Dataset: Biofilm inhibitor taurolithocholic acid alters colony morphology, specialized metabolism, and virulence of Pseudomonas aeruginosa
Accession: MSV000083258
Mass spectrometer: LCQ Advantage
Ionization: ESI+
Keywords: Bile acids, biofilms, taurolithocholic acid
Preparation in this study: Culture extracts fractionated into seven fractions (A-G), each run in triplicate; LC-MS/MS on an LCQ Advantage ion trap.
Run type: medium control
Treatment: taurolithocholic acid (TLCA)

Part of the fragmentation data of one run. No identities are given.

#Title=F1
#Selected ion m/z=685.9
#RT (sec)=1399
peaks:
(238.1 4)
(294.9 4)
(298.9 3)
(354.8 11)
(355.8 11)
(356.8 5)
(358.4 13)
(359.5 15)
(360.5 11)
(372.7 4)
(374.7 4)
(386.7 4)
(388.5 3)
(392.2 3)
(428.8 100)
(429.8 99)
(430.8 54)
(444.9 4)
(445.8 6)
(460.3 13)
(461.4 14)
(462.3 7)
(651.8 2)
(667.5 7)
(668.4 4)
(680.5 4)
(684.1 5)
(685.7 4)

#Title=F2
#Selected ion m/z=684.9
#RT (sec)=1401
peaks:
(284.7 3)
(354.8 8)
(355.8 6)
(358.0 5)
(358.6 17)
(359.6 6)
(372.3 7)
(373.5 4)
(386.2 3)
(428.8 100)
(429.8 45)
(444.8 5)
(460.5 9)
(461.4 5)
(666.3 4)
(684.8 5)

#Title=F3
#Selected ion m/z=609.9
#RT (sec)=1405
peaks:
(267.1 5)
(268.8 7)
(284.5 16)
(296.9 3)
(298.5 9)
(312.8 4)
(354.7 100)
(369.7 2)
(370.6 20)
(371.6 3)
(372.5 3)
(385.8 11)
(386.4 16)
(409.9 5)
(414.8 3)
(418.6 9)
(506.2 4)
(565.7 2)
(576.7 7)
(591.7 2)
(592.6 6)
(609.6 16)

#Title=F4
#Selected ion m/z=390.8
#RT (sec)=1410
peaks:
(112.4 6)
(148.9 100)
(162.8 10)
(166.0 7)
(166.7 53)
(180.6 8)
(259.8 11)
(260.5 16)
(278.0 9)
(278.7 91)

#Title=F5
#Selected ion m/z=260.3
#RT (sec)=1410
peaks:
(87.8 4)
(112.6 2)
(131.9 2)
(135.7 28)
(143.9 3)
(146.8 6)
(168.9 5)
(174.8 3)
(182.6 9)
(186.4 5)
(196.4 4)
(202.7 2)
(206.2 5)
(214.8 6)
(224.5 12)
(232.9 39)
(242.1 26)
(242.7 100)
(243.8 7)
(259.9 32)

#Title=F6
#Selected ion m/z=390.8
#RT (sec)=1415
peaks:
(148.9 100)
(162.8 6)
(166.7 56)
(180.6 9)
(260.3 24)
(278.7 74)

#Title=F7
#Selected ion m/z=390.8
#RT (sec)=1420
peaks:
(112.6 2)
(148.9 100)
(162.9 6)
(166.6 46)
(180.6 5)
(259.8 6)
(260.4 22)
(278.6 91)

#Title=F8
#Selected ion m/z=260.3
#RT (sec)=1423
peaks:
(106.7 4)
(114.8 7)
(122.7 9)
(135.8 33)
(152.7 7)
(154.7 15)
(172.9 8)
(174.6 13)
(180.8 7)
(182.6 17)
(184.7 5)
(194.9 7)
(196.7 15)
(200.8 7)
(204.8 16)
(206.7 5)
(209.1 6)
(210.9 13)
(214.7 3)
(223.8 12)
(224.7 53)
(227.2 9)
(232.9 15)
(242.0 35)
(242.7 100)
(243.8 18)
(246.6 8)
(259.9 12)

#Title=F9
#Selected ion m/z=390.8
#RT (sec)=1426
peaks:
(112.5 5)
(148.8 100)
(149.5 3)
(162.8 5)
(166.6 54)
(180.7 8)
(259.3 2)
(260.4 17)
(278.6 82)

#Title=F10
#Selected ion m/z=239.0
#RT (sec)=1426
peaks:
(122.9 3)
(134.2 2)
(142.4 4)
(144.5 3)
(162.7 100)
(178.5 3)
(180.6 23)
(192.8 3)
(202.7 3)
(206.4 3)
(210.8 3)
(219.6 3)
(220.7 25)
(221.7 3)
(238.9 51)

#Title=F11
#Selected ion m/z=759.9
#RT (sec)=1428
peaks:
(265.7 4)
(266.8 5)
(269.0 4)
(280.8 7)
(282.0 15)
(282.7 5)
(296.5 9)
(298.4 100)
(299.5 44)
(300.5 19)
(312.6 14)
(313.7 7)
(314.6 6)
(356.9 5)
(358.4 14)
(359.3 9)
(360.4 7)
(415.6 7)
(416.8 5)
(428.8 29)
(429.8 35)
(430.8 12)
(460.2 4)
(502.7 58)
(503.7 81)
(504.6 37)
(741.3 15)
(742.0 4)

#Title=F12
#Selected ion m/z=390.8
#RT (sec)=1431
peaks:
(112.6 3)
(148.9 100)
(162.9 7)
(166.7 52)
(180.5 8)
(259.7 3)
(260.4 18)
(277.4 3)
(278.6 84)

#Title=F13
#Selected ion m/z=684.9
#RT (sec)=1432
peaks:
(285.6 3)
(298.5 4)
(314.4 3)
(342.2 4)
(354.8 10)
(355.8 4)
(358.3 12)
(359.3 9)
(371.3 3)
(372.4 6)
(373.5 3)
(386.6 5)
(428.8 100)
(429.7 34)
(444.6 3)
(460.2 5)
(461.4 10)
(666.6 3)

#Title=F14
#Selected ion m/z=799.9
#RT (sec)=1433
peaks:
(428.2 60)
(575.7 48)
(677.1 100)
(711.9 9)
(782.5 17)

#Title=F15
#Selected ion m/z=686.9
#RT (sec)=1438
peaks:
(354.8 7)
(356.0 9)
(356.8 11)
(358.0 5)
(358.8 9)
(359.4 6)
(360.6 14)
(361.6 6)
(370.7 5)
(372.6 8)
(386.4 4)
(387.4 6)
(428.7 51)
(429.8 66)
(430.7 100)
(431.7 32)
(446.6 8)
(460.1 3)
(461.4 16)
(462.5 11)
(463.6 10)
(668.7 9)
(685.0 15)
(686.9 11)

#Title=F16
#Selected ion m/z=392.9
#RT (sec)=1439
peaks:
(112.6 6)
(113.5 11)
(148.8 100)
(149.8 60)
(150.7 3)
(162.9 8)
(166.1 7)
(166.8 33)
(167.7 24)
(168.6 7)
(180.7 11)
(181.6 2)
(232.6 3)
(259.5 16)
(260.7 57)
(261.5 45)
(262.3 5)
(277.4 2)
(278.6 68)
(279.7 93)
(280.7 20)
(392.9 2)

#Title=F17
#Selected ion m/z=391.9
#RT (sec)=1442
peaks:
(112.5 11)
(148.8 84)
(162.8 6)
(166.7 37)
(180.6 4)
(259.1 5)
(260.3 59)
(278.6 100)
(279.7 3)

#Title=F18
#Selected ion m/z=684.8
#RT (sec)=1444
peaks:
(284.7 3)
(298.6 3)
(354.8 15)
(355.9 3)
(357.7 5)
(358.5 13)
(359.5 5)
(372.3 5)
(373.4 2)
(386.5 4)
(390.1 2)
(428.8 100)
(429.8 31)
(460.6 8)
(461.5 5)
(666.6 3)
(685.0 5)

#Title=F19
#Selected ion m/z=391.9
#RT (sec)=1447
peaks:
(112.6 7)
(148.9 73)
(162.8 2)
(166.7 25)
(180.5 6)
(259.4 8)
(260.4 60)
(278.6 100)
(279.7 4)

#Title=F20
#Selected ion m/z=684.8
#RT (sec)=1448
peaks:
(298.6 3)
(354.8 12)
(355.8 5)
(357.9 7)
(358.5 22)
(359.5 7)
(370.7 5)
(372.4 5)
(386.5 4)
(428.7 100)
(429.8 47)
(444.8 2)
(445.7 3)
(460.1 7)
(461.4 5)
(666.5 3)
(667.4 2)
(684.8 3)

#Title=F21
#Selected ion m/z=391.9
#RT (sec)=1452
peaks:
(112.5 5)
(148.9 57)
(162.9 4)
(166.6 22)
(180.7 4)
(257.9 2)
(258.9 2)
(260.3 49)
(278.6 100)
(279.6 2)

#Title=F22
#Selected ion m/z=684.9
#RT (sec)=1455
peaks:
(224.6 3)
(252.6 3)
(298.5 5)
(354.8 11)
(358.4 20)
(359.4 10)
(370.6 2)
(372.5 6)
(386.4 5)
(387.6 3)
(428.8 100)
(429.8 37)
(445.9 3)
(460.3 5)
(461.4 5)
(685.0 7)

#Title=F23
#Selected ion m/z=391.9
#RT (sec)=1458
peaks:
(112.4 6)
(148.9 66)
(149.9 4)
(162.8 3)
(166.6 36)
(180.5 5)
(258.5 5)
(259.3 3)
(260.3 63)
(277.7 4)
(278.7 100)
(279.8 3)

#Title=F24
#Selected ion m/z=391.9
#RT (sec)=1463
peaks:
(112.5 6)
(148.8 67)
(162.8 3)
(166.7 25)
(180.6 4)
(259.2 3)
(260.4 53)
(277.7 2)
(278.6 100)

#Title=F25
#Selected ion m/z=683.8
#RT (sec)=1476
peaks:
(284.6 4)
(298.7 3)
(354.8 7)
(356.6 2)
(357.8 4)
(358.5 25)
(372.5 7)
(386.4 2)
(428.7 100)
(444.7 3)
(459.8 5)
(460.6 13)
(683.7 5)

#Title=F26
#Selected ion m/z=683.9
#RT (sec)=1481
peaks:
(239.9 2)
(266.8 4)
(284.5 4)
(340.7 2)
(354.8 9)
(357.9 13)
(358.5 22)
(372.3 16)
(386.6 3)
(428.7 100)
(444.5 4)
(459.6 5)
(460.4 12)

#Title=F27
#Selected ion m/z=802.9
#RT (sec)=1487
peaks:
(318.6 42)
(413.1 100)
(606.9 29)
(700.9 8)
(726.7 77)
(763.7 14)
(766.1 5)
(784.7 27)
(786.1 12)
(802.9 83)

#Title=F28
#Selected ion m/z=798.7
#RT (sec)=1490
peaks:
(434.8 45)
(567.9 100)
(703.7 34)
(741.4 8)
(753.8 19)
(794.6 20)

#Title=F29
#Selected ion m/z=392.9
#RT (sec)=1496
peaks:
(111.1 2)
(112.4 3)
(113.4 3)
(145.4 3)
(148.8 88)
(149.9 45)
(150.9 7)
(162.7 4)
(163.8 5)
(166.5 35)
(167.7 21)
(168.7 3)
(180.6 4)
(181.5 5)
(258.4 3)
(259.4 7)
(260.5 42)
(261.5 44)
(277.6 6)
(278.7 52)
(279.6 100)
(280.7 14)
(334.7 4)
(376.2 3)

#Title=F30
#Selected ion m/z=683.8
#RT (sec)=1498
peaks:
(224.8 3)
(268.8 3)
(284.7 4)
(298.5 8)
(354.8 12)
(357.0 3)
(358.4 33)
(370.8 4)
(372.5 7)
(390.3 2)
(428.7 100)
(444.6 6)
(460.3 16)
(683.9 4)

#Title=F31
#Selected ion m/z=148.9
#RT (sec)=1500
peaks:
(42.4 2)
(72.9 2)
(87.9 3)
(104.9 6)
(109.8 4)
(116.6 9)
(120.7 3)
(121.9 4)
(130.5 5)
(132.0 2)
(133.6 4)
(134.6 1)
(148.8 100)

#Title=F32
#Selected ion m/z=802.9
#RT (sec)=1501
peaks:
(413.2 31)
(466.2 36)
(576.3 27)
(656.2 28)
(677.4 11)
(728.7 100)

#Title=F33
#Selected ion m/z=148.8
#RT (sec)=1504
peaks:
(89.5 3)
(100.5 5)
(116.6 8)
(129.8 4)
(130.7 21)
(133.9 6)
(148.8 100)

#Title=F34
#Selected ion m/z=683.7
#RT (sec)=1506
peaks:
(238.5 2)
(284.7 3)
(294.8 3)
(298.4 3)
(354.7 12)
(356.3 3)
(358.4 33)
(372.5 9)
(386.3 5)
(428.7 100)
(444.7 4)
(460.2 12)
(683.9 3)

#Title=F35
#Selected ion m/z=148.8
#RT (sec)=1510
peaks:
(85.5 7)
(101.6 1)
(115.8 3)
(116.6 4)
(120.9 1)
(123.1 1)
(130.9 2)
(131.7 3)
(148.8 100)

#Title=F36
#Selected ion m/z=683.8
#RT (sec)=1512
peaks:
(238.3 4)
(298.3 3)
(344.4 2)
(354.8 11)
(358.4 31)
(371.8 4)
(372.6 8)
(386.5 6)
(428.7 100)
(444.6 4)
(460.3 5)
(594.2 3)
(683.8 7)

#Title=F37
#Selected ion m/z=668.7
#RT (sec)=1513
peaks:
(566.0 34)
(624.5 61)
(668.9 100)

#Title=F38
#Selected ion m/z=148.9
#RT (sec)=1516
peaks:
(72.8 6)
(100.8 2)
(104.8 8)
(120.5 4)
(130.6 14)
(132.8 4)
(148.8 100)

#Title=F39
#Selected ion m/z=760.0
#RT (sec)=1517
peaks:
(266.7 13)
(268.7 7)
(280.7 9)
(281.9 6)
(297.7 24)
(298.5 100)
(299.4 32)
(300.0 9)
(300.6 36)
(312.4 21)
(313.5 10)
(355.7 7)
(356.8 11)
(358.3 15)
(359.6 6)
(372.6 7)
(428.7 36)
(429.8 37)
(430.8 11)
(444.8 6)
(502.8 57)
(503.7 82)
(504.6 40)
(520.8 11)
(535.5 7)
(536.5 11)
(741.6 27)
(759.8 13)

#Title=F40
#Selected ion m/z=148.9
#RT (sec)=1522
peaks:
(72.6 1)
(85.5 2)
(105.0 3)
(116.7 8)
(120.7 2)
(130.5 1)
(148.9 100)

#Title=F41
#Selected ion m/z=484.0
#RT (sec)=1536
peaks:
(414.5 17)
(466.0 100)
(484.4 8)

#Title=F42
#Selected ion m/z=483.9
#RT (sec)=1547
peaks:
(370.4 9)
(424.9 4)
(465.9 100)
(484.2 11)

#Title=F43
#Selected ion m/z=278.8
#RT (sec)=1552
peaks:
(123.2 2)
(148.8 19)
(162.6 4)
(166.6 32)
(181.1 2)
(203.6 3)
(204.5 100)
(232.8 7)
(250.7 4)
(260.6 12)
(278.9 4)

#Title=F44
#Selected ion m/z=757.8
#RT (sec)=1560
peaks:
(238.0 2)
(248.9 3)
(266.8 13)
(280.9 9)
(282.5 19)
(296.5 6)
(298.4 83)
(312.6 14)
(325.0 5)
(340.1 6)
(344.5 4)
(354.6 10)
(358.3 38)
(372.5 11)
(386.4 9)
(414.9 13)
(428.7 50)
(431.0 4)
(446.0 17)
(460.6 4)
(502.7 100)
(534.2 13)
(700.1 4)

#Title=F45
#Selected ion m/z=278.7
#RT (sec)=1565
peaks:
(147.0 3)
(148.9 34)
(166.0 10)
(166.7 43)
(203.6 24)
(204.5 100)
(214.6 3)
(215.2 2)
(245.7 5)
(260.3 5)
(261.0 5)
(261.7 3)
(278.9 27)

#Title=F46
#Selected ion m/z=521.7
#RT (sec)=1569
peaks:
(212.8 3)
(238.6 7)
(262.7 2)
(267.2 29)
(298.3 12)
(299.7 5)
(300.5 4)
(311.5 6)
(324.8 9)
(328.6 5)
(333.6 15)
(341.8 5)
(351.1 17)
(390.6 5)
(395.1 26)
(395.7 17)
(405.7 5)
(409.7 100)
(449.4 9)
(491.7 16)
(504.1 78)
(505.0 16)
(521.3 36)
(521.9 38)

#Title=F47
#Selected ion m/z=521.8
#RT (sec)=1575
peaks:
(221.7 12)
(224.9 14)
(234.8 39)
(239.6 7)
(240.5 13)
(243.8 13)
(253.4 5)
(260.8 7)
(282.4 6)
(291.6 7)
(297.6 20)
(299.4 24)
(351.8 24)
(365.6 12)
(366.6 4)
(390.0 4)
(390.9 36)
(395.9 21)
(397.7 20)
(408.7 6)
(409.7 37)
(413.3 5)
(502.9 34)
(504.0 100)
(504.9 15)
(505.6 23)
(508.1 12)
(521.8 18)

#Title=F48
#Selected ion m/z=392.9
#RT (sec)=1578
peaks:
(112.5 5)
(113.5 5)
(148.2 4)
(148.9 85)
(149.9 42)
(150.8 7)
(162.8 2)
(166.7 28)
(167.7 15)
(168.7 4)
(181.7 3)
(255.6 3)
(258.2 2)
(259.5 5)
(260.3 16)
(260.9 36)
(261.6 39)
(262.6 6)
(278.7 67)
(279.7 100)
(280.6 13)
(393.0 3)

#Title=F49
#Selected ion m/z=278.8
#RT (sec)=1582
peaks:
(97.8 3)
(108.8 10)
(115.8 3)
(122.7 5)
(147.0 10)
(148.9 72)
(165.9 6)
(166.7 100)
(172.6 9)
(204.5 90)
(214.6 3)
(218.6 7)
(231.6 6)
(242.5 5)
(245.7 2)
(250.4 9)
(260.7 20)
(279.0 30)

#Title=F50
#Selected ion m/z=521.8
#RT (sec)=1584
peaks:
(149.0 6)
(193.0 4)
(224.7 4)
(241.4 3)
(282.7 4)
(297.1 12)
(299.6 16)
(300.6 6)
(333.2 2)
(349.3 15)
(351.7 4)
(365.5 13)
(382.9 5)
(390.7 49)
(394.7 3)
(405.0 3)
(406.9 4)
(409.7 100)
(431.6 14)
(504.0 42)
(505.5 19)
(522.1 50)

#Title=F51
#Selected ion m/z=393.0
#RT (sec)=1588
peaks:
(111.3 4)
(112.5 7)
(148.9 83)
(149.9 40)
(150.9 10)
(162.7 6)
(166.6 36)
(167.8 28)
(168.8 5)
(180.5 4)
(259.6 9)
(260.5 35)
(261.5 47)
(278.6 62)
(279.6 100)
(280.6 19)
(361.1 3)
